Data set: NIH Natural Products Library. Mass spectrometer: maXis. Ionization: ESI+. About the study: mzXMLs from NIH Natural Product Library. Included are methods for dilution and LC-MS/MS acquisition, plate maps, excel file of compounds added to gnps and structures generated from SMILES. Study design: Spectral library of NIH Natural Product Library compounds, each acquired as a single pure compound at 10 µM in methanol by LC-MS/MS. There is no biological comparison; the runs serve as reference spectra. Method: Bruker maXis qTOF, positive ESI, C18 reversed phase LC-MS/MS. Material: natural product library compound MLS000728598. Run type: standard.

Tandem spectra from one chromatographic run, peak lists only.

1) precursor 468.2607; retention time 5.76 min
mass_to_charge = { 468.2625, 394.9875, 344.1858, 343.1801, 326.1749, 325.9880, 325.1566, 263.0877, 262.0878, 262.0123, 261.0999, 260.9897, 244.0862, 221.1086, 183.9190, 161.1042, 146.9711, 124.0095 };
i = { 7, 8, 25, 100, 12, 7, 6, 20, 49, 7, 8, 8, 7, 9, 7, 7, 8, 7 };

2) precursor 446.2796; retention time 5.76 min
mass_to_charge = { 324.1436, 223.0941, 222.0912, 221.1145, 202.0804, 196.9303, 183.9001, 182.1176, 181.1092, 171.0660, 154.0222, 129.0489, 125.0668, 124.0627, 123.0606, 120.0913, 103.0555, 100.0410 };
i = { 16, 13, 100, 16, 16, 17, 15, 70, 15, 14, 16, 17, 16, 16, 48, 18, 16, 25 };

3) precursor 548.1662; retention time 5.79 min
mass_to_charge = { 548.1676, 504.2335, 452.3117, 414.2879, 383.9428, 381.1205, 375.9008, 374.1163, 368.9716, 341.2411, 310.8944, 303.2287, 276.7148, 227.0734, 213.0971, 196.8829, 171.1259, 159.0899 };
i = { 100, 20, 32, 20, 24, 24, 23, 21, 25, 19, 27, 20, 31, 20, 20, 20, 21, 28 };

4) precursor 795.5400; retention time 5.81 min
mass_to_charge = { 793.7966, 793.5390, 793.4907, 702.8857, 689.2855, 597.8186, 597.2883, 561.6608, 557.7808, 556.7472, 551.9673, 483.8885, 389.2177, 357.1472, 347.9579, 301.9406, 231.7338, 155.0837 };
i = { 54, 100, 49, 51, 54, 54, 57, 57, 50, 58, 54, 55, 54, 57, 62, 51, 54, 64 };

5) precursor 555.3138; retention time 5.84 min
mass_to_charge = { 453.1798, 410.8879, 325.1549, 308.1701, 293.1382, 291.1923, 290.1598, 289.1515, 288.7994, 282.8938, 280.8321, 274.0493, 240.8692, 233.0895, 220.9370, 132.9832, 114.1022, 96.0838 };
i = { 30, 28, 27, 27, 24, 24, 47, 100, 24, 32, 23, 30, 25, 43, 23, 30, 37, 26 };

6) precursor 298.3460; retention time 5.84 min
mass_to_charge = { 298.3428, 282.1344, 240.2395, 233.0598, 167.0343, 163.0709, 161.0743, 158.1874, 156.1737, 153.1268 };
i = { 100, 33, 41, 28, 34, 21, 34, 29, 34, 13 };

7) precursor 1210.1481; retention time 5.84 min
mass_to_charge = { 1086.5636, 1028.0393, 1023.2905, 958.3508, 957.5807, 943.9933, 876.8055, 876.7053, 872.7554, 699.9761, 596.8799, 502.8667, 441.2266, 323.1661, 289.1523, 233.0911, 203.0266, 138.9521 };
i = { 27, 25, 37, 26, 23, 67, 37, 30, 28, 32, 31, 38, 34, 24, 100, 27, 31, 42 };

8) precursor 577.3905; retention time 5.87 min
mass_to_charge = { 577.3904, 575.4330, 575.1799, 517.0649, 502.2332, 440.7962, 439.1054, 411.2108, 410.3757, 386.9594, 372.1670, 370.9547, 358.1524, 337.1174, 309.1947, 300.8178, 184.9192, 156.9533 };
i = { 100, 23, 20, 27, 31, 17, 17, 22, 22, 20, 32, 28, 30, 23, 28, 23, 26, 39 };

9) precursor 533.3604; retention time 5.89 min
mass_to_charge = { 500.2906, 488.3210, 471.1674, 433.9367, 433.7833, 394.2959, 371.1197, 362.8687, 357.1626, 356.0050, 318.9723, 314.1880, 300.6764, 272.1287, 227.1365, 204.0859, 158.9645, 135.0015 };
i = { 89, 64, 64, 83, 51, 59, 25, 57, 51, 81, 70, 87, 81, 59, 59, 100, 85, 98 };

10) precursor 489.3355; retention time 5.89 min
mass_to_charge = { 485.1375, 481.1870, 430.1761, 420.1749, 409.1189, 403.1585, 399.1601, 384.1458, 367.3602, 365.1433, 363.1949, 362.1184, 291.0329, 221.0674, 216.2320, 184.9490, 163.9822, 107.9683 };
i = { 60, 73, 67, 84, 78, 82, 89, 100, 89, 56, 93, 78, 100, 36, 100, 87, 91, 73 };

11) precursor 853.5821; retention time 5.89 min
mass_to_charge = { 853.5847, 850.4685, 791.0071, 750.0937, 647.1289, 643.0494, 608.7744, 539.7429, 507.8679, 488.8797, 458.1168, 443.1144, 442.7960, 432.9919, 343.8677, 325.2269, 226.9506, 207.0480 };
i = { 100, 25, 27, 32, 21, 26, 26, 20, 34, 27, 35, 21, 20, 21, 21, 24, 34, 25 };

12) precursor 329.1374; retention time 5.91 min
mass_to_charge = { 326.3838, 298.1451, 269.0875, 242.0948, 241.0870, 228.0734, 227.0733, 201.8741, 199.8291, 199.0746, 179.1566, 155.0470, 154.0742, 152.1949, 143.0833, 132.9673, 128.0629, 115.0610 };
i = { 14, 14, 16, 18, 25, 17, 100, 14, 15, 52, 17, 18, 18, 14, 17, 19, 15, 20 };

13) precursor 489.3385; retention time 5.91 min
mass_to_charge = { 489.3421, 487.3627, 487.2485, 432.9506, 421.2282, 419.1760, 409.2478, 401.1788, 401.1350, 383.1602, 351.1175, 316.0218, 259.9267, 254.9958, 242.9311, 220.9224, 218.1033, 204.9968 };
i = { 100, 39, 32, 25, 27, 34, 26, 27, 32, 32, 36, 25, 24, 29, 26, 29, 37, 29 };

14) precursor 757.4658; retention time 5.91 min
mass_to_charge = { 757.4696, 754.4009, 676.9731, 616.8943, 605.3173, 559.8516, 548.1681, 535.8889, 380.2587, 358.1601, 338.1343, 303.1284, 293.2135, 287.1581, 249.1782, 226.9566, 162.0129, 133.0866 };
i = { 100, 11, 9, 9, 10, 9, 10, 10, 11, 9, 9, 9, 10, 9, 9, 10, 12, 10 };

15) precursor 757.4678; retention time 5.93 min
mass_to_charge = { 757.4706, 754.4388, 657.1210, 510.9597, 488.0878, 435.2062, 425.1750, 359.1777, 350.8525, 282.8738, 267.9064, 258.1391, 232.1007, 220.9401, 214.1240, 191.0316, 135.0061, 133.0843 };
i = { 100, 11, 9, 10, 10, 9, 11, 9, 9, 9, 11, 9, 10, 9, 10, 9, 10, 9 };

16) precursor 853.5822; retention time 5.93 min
mass_to_charge = { 853.5839, 851.5889, 810.0403, 808.0872, 808.0048, 807.8099, 717.8239, 554.0457, 538.0886, 508.7307, 476.0897, 382.1198, 371.2001, 343.1225, 326.1356, 324.9039, 315.1942, 226.9491 };
i = { 100, 13, 16, 14, 13, 14, 14, 14, 18, 15, 14, 13, 13, 17, 13, 12, 14, 21 };

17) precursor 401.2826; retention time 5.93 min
mass_to_charge = { 311.2877, 310.3157, 284.2797, 284.2737, 284.2608, 283.2634, 279.9224, 249.0179, 234.0941, 227.0735, 135.0038, 134.0757, 133.0705, 129.9754 };
i = { 23, 39, 64, 35, 42, 100, 35, 44, 45, 57, 37, 33, 48, 33 };

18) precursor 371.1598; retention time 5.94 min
mass_to_charge = { 371.1642, 369.3044, 354.3470, 324.3265, 284.6911, 284.2706, 283.2635, 269.0772, 255.2405, 253.1842, 200.1443, 186.0577, 159.0925, 134.0320, 128.9563 };
i = { 39, 26, 31, 33, 28, 52, 100, 39, 49, 58, 46, 53, 59, 34, 43 };

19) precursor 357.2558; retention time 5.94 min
mass_to_charge = { 313.1938, 306.9102, 302.1760, 299.1597, 237.1952, 228.0853, 222.9742, 211.0595, 200.0119, 189.0834, 179.9687, 178.0341, 168.1293, 146.9060, 122.9370 };
i = { 82, 84, 61, 52, 11, 84, 80, 100, 84, 70, 11, 86, 30, 86, 98 };

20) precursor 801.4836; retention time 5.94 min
mass_to_charge = { 671.7629, 640.1505, 577.1579, 538.3148, 486.3568, 436.2407, 419.2003, 371.1694, 309.0750, 307.0845, 289.8829, 288.9179, 246.1399, 227.0825, 227.0585, 177.0634, 162.0559, 132.9902 };
i = { 44, 44, 44, 49, 42, 42, 41, 44, 100, 42, 45, 46, 61, 61, 49, 49, 64, 42 };

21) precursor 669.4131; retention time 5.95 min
mass_to_charge = { 669.4198, 560.0108, 557.0193, 419.2447, 371.1537, 331.1578, 279.8255, 271.1546, 239.2255, 199.0909, 188.0665, 185.0806, 184.0918, 159.0697, 158.9668, 144.1280, 111.0402, 107.9681 };
i = { 100, 6, 7, 7, 7, 6, 8, 9, 6, 7, 6, 14, 6, 7, 9, 6, 6, 6 };

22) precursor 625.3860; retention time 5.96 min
mass_to_charge = { 625.3892, 585.3915, 556.3196, 554.2935, 411.8362, 375.2073, 371.1690, 288.9277, 278.1633, 273.1438, 270.8919, 244.1297, 214.1223, 187.0797, 184.1080, 156.0841, 134.9990, 127.0376 };
i = { 100, 6, 6, 7, 6, 7, 6, 8, 6, 9, 7, 7, 6, 6, 7, 7, 7, 7 };

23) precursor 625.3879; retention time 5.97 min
mass_to_charge = { 625.3955, 622.4223, 621.4544, 553.2979, 420.1782, 402.4787, 358.1331, 302.0891, 294.7076, 271.1605, 270.8263, 255.1893, 199.1003, 186.0927, 184.0971, 156.0790, 148.9659, 122.1260 };
i = { 100, 6, 5, 6, 4, 6, 4, 5, 5, 5, 6, 6, 8, 5, 4, 5, 5, 5 };

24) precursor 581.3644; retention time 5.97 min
mass_to_charge = { 581.3655, 473.8360, 444.2539, 400.4767, 395.4818, 333.1818, 331.1646, 271.1474, 262.0935, 257.1388, 231.1159, 227.1271, 211.1025, 171.0667, 142.0566, 141.0573, 110.0315, 108.1419 };
i = { 100, 12, 10, 9, 12, 11, 11, 11, 10, 10, 12, 9, 11, 11, 13, 11, 11, 12 };

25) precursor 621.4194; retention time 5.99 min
mass_to_charge = { 621.4171, 619.4268, 513.9282, 489.2926, 476.7736, 418.1205, 407.2805, 367.1383, 354.8599, 300.0102, 295.8841, 199.0894, 159.0897, 142.8810, 133.9857, 133.0864, 128.9493, 124.9955 };
i = { 100, 77, 52, 58, 58, 58, 62, 61, 55, 52, 53, 64, 65, 48, 76, 67, 76, 65 };

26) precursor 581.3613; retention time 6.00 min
mass_to_charge = { 526.2152, 434.8946, 401.3817, 384.8557, 352.0538, 316.2408, 310.8838, 287.1443, 280.0887, 200.1035, 199.0964, 193.9198, 188.0584, 175.9633, 155.0690, 144.0373, 127.0354, 108.1378 };
i = { 76, 78, 67, 86, 71, 75, 64, 100, 67, 64, 71, 71, 71, 62, 62, 60, 73, 73 };

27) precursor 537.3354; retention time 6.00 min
mass_to_charge = { 537.3402, 522.6509, 497.8091, 373.0466, 371.1653, 337.2378, 326.2720, 287.1679, 251.1801, 243.1150, 199.1008, 193.9641, 171.0687, 170.0912, 142.0589, 130.0638, 127.0397, 126.0659 };
i = { 100, 8, 9, 7, 16, 7, 8, 8, 8, 8, 8, 8, 10, 7, 8, 8, 8, 9 };

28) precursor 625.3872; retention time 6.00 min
mass_to_charge = { 625.3926, 553.3334, 553.2964, 493.2545, 455.1477, 424.8424, 420.2316, 419.2326, 371.1500, 365.1316, 357.1485, 308.0093, 301.1733, 235.9491, 219.8968, 156.0742, 149.0219, 133.0888 };
i = { 100, 19, 17, 17, 16, 14, 14, 15, 21, 15, 18, 14, 14, 20, 15, 19, 17, 16 };

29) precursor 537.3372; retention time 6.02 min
mass_to_charge = { 537.3429, 500.7888, 450.2271, 425.2163, 410.8434, 397.1344, 371.1606, 361.1757, 307.1087, 271.1509, 193.0864, 171.0686, 139.0412, 132.0827, 130.0661, 128.0402, 127.0422, 111.0391 };
i = { 100, 13, 11, 9, 11, 11, 11, 9, 10, 10, 11, 9, 16, 13, 10, 11, 12, 10 };

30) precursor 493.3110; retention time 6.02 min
mass_to_charge = { 493.3115, 440.6790, 383.1475, 373.9544, 369.2774, 369.1405, 365.1354, 274.1317, 259.1184, 239.0501, 204.0260, 171.0113, 146.0989, 142.0591, 138.1789, 127.0399, 111.0444, 104.0623 };
i = { 100, 8, 11, 6, 6, 7, 6, 6, 6, 6, 6, 6, 6, 13, 6, 7, 6, 7 };

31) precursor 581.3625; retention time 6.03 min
mass_to_charge = { 581.3649, 515.3463, 497.2498, 407.2889, 394.1810, 357.1359, 347.1645, 333.8654, 326.6891, 326.3080, 316.8286, 296.0522, 215.0948, 131.0781, 128.9517, 127.0422, 116.0729, 115.0737 };
i = { 100, 48, 42, 30, 34, 30, 42, 33, 38, 30, 33, 47, 49, 43, 54, 33, 34, 36 };

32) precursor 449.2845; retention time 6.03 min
mass_to_charge = { 449.2904, 437.1930, 390.8254, 387.1865, 387.1588, 377.2834, 366.2202, 365.1453, 337.1465, 297.1490, 289.1647, 264.1664, 222.0211, 171.0529, 145.0998, 132.0781, 127.0354, 116.9731 };
i = { 100, 13, 13, 10, 10, 12, 13, 12, 11, 12, 13, 10, 14, 12, 14, 12, 16, 11 };

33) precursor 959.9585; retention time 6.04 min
mass_to_charge = { 843.9444, 797.4678, 765.7582, 686.3464, 534.7645, 449.2013, 441.1093, 412.9559, 394.3389, 372.1897, 357.1558, 357.1308, 344.1996, 326.9913, 164.0304, 135.0083, 107.9640, 96.9245 };
i = { 57, 40, 35, 54, 40, 49, 44, 43, 48, 35, 100, 40, 35, 39, 44, 40, 44, 48 };

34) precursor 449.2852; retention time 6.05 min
mass_to_charge = { 449.2896, 423.1579, 410.0932, 405.1667, 395.3356, 392.0262, 387.1510, 377.1886, 365.1501, 347.8687, 320.9407, 315.1868, 247.0898, 240.9927, 236.0744, 215.0830, 143.0309, 132.0758 };
i = { 100, 21, 18, 22, 15, 15, 20, 16, 16, 15, 19, 25, 22, 22, 16, 15, 19, 18 };

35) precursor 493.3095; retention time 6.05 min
mass_to_charge = { 493.3140, 456.2353, 423.1702, 422.2331, 421.3175, 419.1846, 410.1658, 403.1660, 389.1430, 383.1629, 376.0974, 365.1402, 305.1585, 253.0921, 215.0513, 208.0370, 166.1838, 141.0006 };
i = { 100, 28, 25, 22, 26, 34, 22, 24, 26, 26, 24, 30, 22, 29, 23, 26, 22, 38 };

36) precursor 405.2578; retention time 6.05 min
mass_to_charge = { 361.2134, 343.2881, 328.0142, 296.9122, 291.0325, 284.2679, 283.2553, 266.1823, 234.1000, 233.9964, 225.0951, 199.0980, 199.0250, 173.0298, 155.0663, 147.1158, 112.9548, 103.8614 };
i = { 59, 62, 62, 55, 67, 76, 71, 76, 36, 78, 43, 55, 76, 64, 66, 100, 66, 57 };

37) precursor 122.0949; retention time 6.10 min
mass_to_charge = { 106.0710 };
i = { 100 };

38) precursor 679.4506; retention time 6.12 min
mass_to_charge = { 658.1617, 654.6687, 640.8098, 623.4460, 619.7789, 594.0578, 591.8042, 532.2453, 493.9885, 419.1673, 401.1903, 384.0361, 371.1628, 367.2072, 306.8506, 195.0633, 173.1339, 132.9923 };
i = { 66, 72, 58, 56, 86, 72, 74, 70, 78, 72, 78, 56, 68, 62, 78, 88, 96, 100 };

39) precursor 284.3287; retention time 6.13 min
mass_to_charge = { 197.8810, 156.1662, 155.0688, 139.1116 };
i = { 98, 100, 76, 89 };

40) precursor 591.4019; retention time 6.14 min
mass_to_charge = { 591.4056, 433.1240, 422.1309, 389.1862, 371.1591, 370.1690, 365.1392, 352.1433, 339.8856, 310.6627, 296.8848, 287.0195, 248.0450, 243.0952, 172.1166, 158.9643, 158.0197, 149.0219 };
i = { 100, 23, 20, 19, 18, 19, 20, 20, 30, 24, 20, 20, 20, 20, 19, 25, 22, 25 };

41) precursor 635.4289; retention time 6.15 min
mass_to_charge = { 635.4288, 633.3297, 627.0692, 551.0977, 537.6635, 442.1927, 439.2428, 431.3116, 420.8234, 389.1666, 386.0240, 372.1591, 371.1564, 343.9597, 158.9894, 155.0316, 149.9758, 135.0129 };
i = { 100, 33, 39, 45, 34, 34, 24, 31, 24, 28, 39, 35, 37, 43, 34, 28, 47, 37 };

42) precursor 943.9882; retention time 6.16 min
mass_to_charge = { 829.9472, 718.7835, 691.0109, 678.1380, 582.8856, 575.0698, 571.1627, 565.1188, 542.1773, 510.1589, 505.1454, 483.2013, 477.2434, 372.1783, 356.1023, 175.9554, 132.0507, 107.9661 };
i = { 46, 40, 42, 46, 42, 37, 42, 44, 43, 46, 44, 49, 43, 37, 45, 43, 46, 100 };

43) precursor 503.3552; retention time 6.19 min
mass_to_charge = { 503.3580, 460.1918, 450.4001, 442.2010, 438.1922, 437.1638, 435.1561, 429.2969, 371.1629, 366.1477, 358.1559, 265.9226, 265.0827, 263.0999, 241.1040, 208.0341, 205.0279, 127.9726 };
i = { 100, 27, 22, 28, 21, 19, 22, 25, 36, 20, 19, 22, 25, 31, 27, 25, 23, 22 };

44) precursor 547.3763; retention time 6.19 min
mass_to_charge = { 545.3936, 433.2359, 423.1702, 408.2976, 402.2314, 391.0024, 376.9161, 371.1768, 354.9989, 344.7796, 341.9214, 283.2621, 263.8979, 159.0974, 140.9652 };
i = { 40, 80, 67, 76, 71, 100, 64, 78, 18, 27, 100, 51, 84, 93, 98 };

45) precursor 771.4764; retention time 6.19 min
mass_to_charge = { 771.4849, 724.4080, 685.4344, 685.3615, 619.5560, 616.0288, 581.1473, 543.1509, 493.2986, 446.9936, 371.1560, 345.9225, 243.1230, 236.9254, 226.9444, 215.1356, 158.9719, 111.1094 };
i = { 100, 45, 39, 38, 37, 36, 36, 39, 35, 36, 41, 46, 42, 45, 38, 38, 52, 60 };

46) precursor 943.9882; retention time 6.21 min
mass_to_charge = { 943.9786, 905.3281, 823.5549, 649.9567, 626.7454, 610.7545, 532.7782, 520.7871, 441.8706, 371.1705, 365.1088, 357.1548, 338.2840, 278.8942, 275.2429, 227.1303, 135.0037, 128.9539 };
i = { 100, 34, 32, 33, 31, 31, 36, 31, 30, 72, 36, 34, 31, 34, 30, 37, 39, 32 };

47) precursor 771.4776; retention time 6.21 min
mass_to_charge = { 771.4807, 747.3156, 659.0507, 570.1168, 528.0751, 480.8242, 453.8239, 423.2236, 411.1823, 391.9515, 389.1785, 373.1659, 371.1693, 355.2165, 315.1799, 288.1199, 271.1575, 259.0544 };
i = { 100, 11, 10, 10, 9, 12, 10, 11, 11, 9, 9, 16, 15, 11, 9, 12, 12, 11 };

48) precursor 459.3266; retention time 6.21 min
mass_to_charge = { 457.4053, 453.1966, 449.6613, 427.2499, 409.3159, 392.2944, 374.1469, 372.1515, 371.1539, 327.0310, 248.2144, 228.1243, 225.9500, 189.9108, 182.8894, 176.7827, 175.1116, 105.0657 };
i = { 67, 47, 67, 73, 64, 69, 80, 71, 60, 53, 93, 89, 27, 84, 91, 11, 100, 73 };

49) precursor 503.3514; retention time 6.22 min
mass_to_charge = { 503.3546, 500.7844, 419.1797, 381.1126, 372.1630, 371.1629, 365.1317, 351.2103, 329.0317, 296.8883, 236.0256, 220.0651, 195.9762, 187.9602, 186.9220, 185.0734, 167.0908, 167.0111 };
i = { 100, 33, 36, 60, 41, 81, 44, 42, 34, 61, 31, 35, 33, 42, 40, 36, 39, 41 };

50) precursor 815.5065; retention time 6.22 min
mass_to_charge = { 800.6694, 665.0783, 621.3161, 620.1656, 584.0731, 524.7917, 452.0026, 440.9423, 371.1598, 364.7818, 332.9460, 320.9515, 282.9473, 282.8837, 276.1488, 172.0984, 132.0781, 111.0423 };
i = { 57, 74, 80, 69, 70, 91, 100, 89, 93, 57, 94, 65, 57, 56, 76, 81, 65, 96 };

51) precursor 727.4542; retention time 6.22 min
mass_to_charge = { 727.4579, 690.9272, 686.4302, 657.3758, 644.3644, 642.3425, 629.8685, 489.1302, 479.2762, 385.9342, 373.1966, 372.1707, 339.8306, 271.1542, 246.1085, 215.0890, 209.1150, 177.1057 };
i = { 100, 9, 12, 9, 9, 12, 9, 11, 9, 11, 9, 9, 9, 10, 10, 12, 10, 12 };

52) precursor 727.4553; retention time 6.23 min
mass_to_charge = { 727.4620, 661.5717, 650.8039, 643.3482, 601.3076, 564.9861, 493.2852, 419.2283, 373.1610, 305.1271, 294.1134, 216.1000, 199.0979, 185.0733, 172.0722, 171.0659, 160.1257, 130.0705 };
i = { 100, 8, 11, 15, 9, 10, 9, 8, 8, 8, 11, 10, 17, 9, 8, 11, 8, 10 };

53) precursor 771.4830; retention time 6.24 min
mass_to_charge = { 771.4814, 757.3928, 629.0891, 466.7790, 423.2520, 412.7980, 399.8080, 388.2992, 372.1820, 371.1663, 365.1542, 297.8801, 285.2418, 264.9659, 233.0717, 220.0738, 158.9618, 144.9056 };
i = { 100, 21, 19, 21, 15, 17, 16, 24, 16, 34, 17, 24, 23, 16, 16, 18, 20, 17 };

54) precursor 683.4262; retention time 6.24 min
mass_to_charge = { 683.4306, 623.6794, 551.0695, 414.0040, 371.1648, 370.9390, 359.2037, 348.8972, 326.8904, 283.9390, 279.1800, 249.1118, 248.1640, 243.1366, 214.1237, 200.0990, 185.0733, 168.0646 };
i = { 100, 12, 11, 11, 13, 12, 13, 14, 11, 11, 13, 12, 11, 12, 13, 13, 12, 12 };

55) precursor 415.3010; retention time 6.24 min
mass_to_charge = { 415.3032, 400.1861, 371.0885, 344.7536, 331.7520, 308.8200, 301.0005, 297.2724, 293.7790, 280.1852, 265.1312, 250.9498, 216.2609, 209.1465, 187.0361, 129.0692, 120.0476 };
i = { 100, 33, 39, 47, 17, 26, 16, 28, 24, 21, 38, 40, 32, 24, 5, 37, 35 };

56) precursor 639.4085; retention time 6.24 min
mass_to_charge = { 639.4122, 636.9308, 633.0239, 621.4702, 590.5748, 553.2817, 528.6970, 412.0866, 392.1759, 375.2100, 371.6868, 333.1419, 302.1411, 301.1388, 246.1115, 171.0581, 152.0597, 149.0583 };
i = { 100, 17, 20, 19, 27, 18, 17, 23, 20, 18, 18, 19, 21, 18, 21, 18, 22, 22 };

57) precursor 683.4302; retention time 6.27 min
mass_to_charge = { 683.4342, 679.5120, 634.7679, 612.3638, 597.3144, 575.1603, 558.3165, 475.0023, 419.2325, 351.1729, 335.1211, 315.1727, 287.1481, 259.0158, 243.1200, 171.0633, 155.0663, 120.9828 };
i = { 100, 10, 10, 13, 16, 10, 10, 12, 10, 10, 10, 10, 10, 10, 20, 10, 10, 11 };

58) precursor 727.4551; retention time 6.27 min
mass_to_charge = { 725.8817, 662.3297, 639.4097, 435.2183, 393.7423, 371.1599, 367.1805, 340.8659, 327.9637, 287.1577, 287.1341, 271.1541, 227.0792, 199.0980, 181.1198, 140.0922, 135.0106, 120.9828 };
i = { 77, 58, 59, 61, 73, 100, 69, 59, 83, 61, 72, 62, 56, 62, 75, 91, 89, 62 };

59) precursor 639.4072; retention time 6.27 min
mass_to_charge = { 639.4087, 565.5588, 553.3614, 496.6018, 431.1049, 361.1859, 319.3631, 301.1436, 297.0597, 290.9714, 264.9368, 244.1328, 215.0830, 186.0928, 157.0703, 133.0864, 132.9831, 117.0915 };
i = { 100, 9, 8, 6, 6, 12, 7, 10, 6, 8, 7, 7, 6, 8, 7, 6, 8, 6 };

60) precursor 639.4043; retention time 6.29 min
mass_to_charge = { 639.4056, 636.2634, 566.9514, 553.1322, 375.2102, 371.1642, 365.1925, 365.1311, 360.3251, 331.1808, 301.1387, 288.8568, 227.1339, 207.0679, 199.0924, 171.0582, 165.0927, 137.0418 };
i = { 100, 7, 8, 7, 8, 18, 8, 8, 8, 8, 12, 7, 7, 8, 7, 8, 7, 7 };

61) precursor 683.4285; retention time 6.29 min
mass_to_charge = { 683.4365, 680.4554, 679.4420, 565.1284, 555.3204, 486.7824, 408.2791, 407.2849, 405.1869, 392.8583, 324.6741, 305.2003, 302.1429, 258.0718, 185.0707, 155.0713, 149.9588, 145.8368 };
i = { 100, 22, 20, 15, 16, 15, 23, 17, 16, 15, 21, 15, 18, 17, 22, 18, 15, 18 };

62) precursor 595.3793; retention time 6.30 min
mass_to_charge = { 595.3819, 547.3803, 523.2973, 510.3253, 509.2709, 444.8250, 412.2283, 402.7746, 367.1997, 331.1678, 319.2316, 317.1056, 287.1524, 243.1186, 207.1194, 174.0701, 171.0604, 128.0447 };
i = { 100, 6, 6, 6, 11, 7, 8, 7, 7, 6, 6, 10, 6, 12, 6, 6, 6, 6 };

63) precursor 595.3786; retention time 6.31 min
mass_to_charge = { 595.3835, 525.2342, 510.2590, 509.2703, 470.2603, 342.6543, 331.1767, 326.8475, 265.9552, 262.0905, 257.1359, 236.8152, 202.0804, 201.0742, 200.1143, 199.0981, 155.0738, 112.0492 };
i = { 100, 5, 8, 10, 6, 5, 5, 5, 6, 5, 5, 5, 5, 5, 7, 5, 5, 5 };

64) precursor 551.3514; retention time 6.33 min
mass_to_charge = { 551.3566, 549.5620, 545.9426, 543.6431, 510.1548, 486.8134, 481.0297, 465.2492, 426.2297, 392.1803, 353.1303, 348.2106, 215.0923, 199.0986, 170.0968, 142.0758, 140.9559, 123.1180 };
i = { 100, 8, 6, 7, 7, 6, 6, 16, 6, 6, 7, 6, 6, 6, 6, 6, 6, 6 };

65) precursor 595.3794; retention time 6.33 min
mass_to_charge = { 595.3771, 525.3028, 510.2986, 424.8181, 403.1983, 348.1697, 347.1701, 323.0947, 314.8586, 300.1037, 271.1412, 260.1737, 244.1237, 217.1108, 201.1112, 193.0506, 156.0718, 140.0640 };
i = { 100, 8, 9, 9, 8, 8, 8, 8, 7, 8, 7, 7, 9, 10, 7, 9, 7, 8 };

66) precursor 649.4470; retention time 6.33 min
mass_to_charge = { 649.4501, 614.9183, 610.3565, 580.6489, 575.7386, 573.7203, 448.2657, 445.7829, 440.1404, 430.8285, 399.1322, 390.6564, 388.0879, 369.1591, 361.1532, 311.1226, 292.9169, 124.0162 };
i = { 100, 10, 15, 11, 10, 12, 11, 9, 9, 9, 10, 9, 9, 11, 12, 12, 11, 9 };

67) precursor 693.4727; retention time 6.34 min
mass_to_charge = { 693.4770, 689.3643, 574.5167, 571.4200, 565.1240, 524.4456, 456.1294, 437.2265, 426.8264, 420.1870, 419.1962, 418.2106, 385.2543, 371.1477, 371.0276, 274.8969, 193.9864, 158.9670 };
i = { 100, 53, 51, 51, 33, 37, 34, 41, 32, 37, 38, 44, 46, 34, 40, 32, 56, 51 };

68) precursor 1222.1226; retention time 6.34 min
mass_to_charge = { 857.0922, 853.0298, 813.8684, 779.7789, 754.0288, 726.0915, 705.3366, 570.8064, 443.2053, 371.1618, 319.1535, 315.1942, 302.1369, 301.1434, 242.0074, 234.9170, 206.0696, 135.0015 };
i = { 20, 20, 25, 28, 25, 19, 21, 27, 28, 22, 25, 23, 40, 100, 23, 25, 27, 27 };

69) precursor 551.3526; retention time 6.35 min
mass_to_charge = { 551.3551, 465.2600, 426.9044, 425.2365, 346.9081, 345.1494, 327.8378, 298.8223, 293.1144, 259.1089, 210.9293, 200.9164, 199.9049, 195.9623, 185.0704, 156.0742, 142.0563, 111.0486 };
i = { 100, 11, 10, 8, 8, 11, 9, 8, 9, 9, 8, 8, 9, 8, 8, 9, 10, 10 };

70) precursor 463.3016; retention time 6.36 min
mass_to_charge = { 463.3027, 443.3110, 401.1625, 383.1865, 377.1931, 340.0582, 336.1642, 330.1338, 302.9514, 258.9968, 258.8590, 247.9699, 231.0678, 227.1964, 222.9711, 146.0580, 129.9957, 111.0444 };
i = { 100, 13, 13, 12, 16, 13, 19, 15, 12, 14, 19, 17, 15, 16, 11, 12, 18, 15 };

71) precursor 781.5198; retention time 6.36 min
mass_to_charge = { 781.5291, 779.2173, 771.8069, 675.9890, 666.9943, 659.1478, 577.5881, 552.7205, 471.4047, 460.9666, 426.1522, 385.3831, 371.9980, 371.1492, 261.2116, 226.9504, 216.9319, 128.9517 };
i = { 100, 16, 15, 14, 11, 16, 12, 14, 13, 11, 14, 14, 16, 18, 11, 15, 13, 13 };

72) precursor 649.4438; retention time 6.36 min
mass_to_charge = { 649.4437, 565.1227, 501.8139, 485.7686, 454.7743, 444.8923, 441.7953, 381.2176, 371.1616, 358.1523, 348.2216, 347.1231, 330.8357, 323.1876, 314.3219, 267.8607, 224.8922, 125.0891 };
i = { 100, 42, 48, 47, 47, 40, 47, 38, 78, 39, 48, 41, 49, 40, 43, 39, 54, 52 };

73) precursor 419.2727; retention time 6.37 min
mass_to_charge = { 419.2722, 417.2545, 381.2798, 341.2715, 308.9287, 293.1246, 260.8932, 258.9071, 231.0496, 180.1900, 177.9862, 156.0717, 150.0832, 113.0564, 111.1157 };
i = { 100, 15, 13, 24, 15, 18, 29, 16, 17, 7, 18, 21, 20, 22, 31 };

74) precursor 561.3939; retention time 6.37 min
mass_to_charge = { 561.4014, 559.3935, 558.0013, 557.3010, 443.1640, 421.2765, 405.2307, 391.1990, 364.8728, 343.8968, 297.1694, 288.9175, 285.9245, 237.0601, 222.8996, 170.0781, 157.0703, 134.9990 };
i = { 100, 14, 7, 8, 9, 8, 8, 10, 10, 10, 8, 8, 9, 8, 8, 9, 7, 8 };
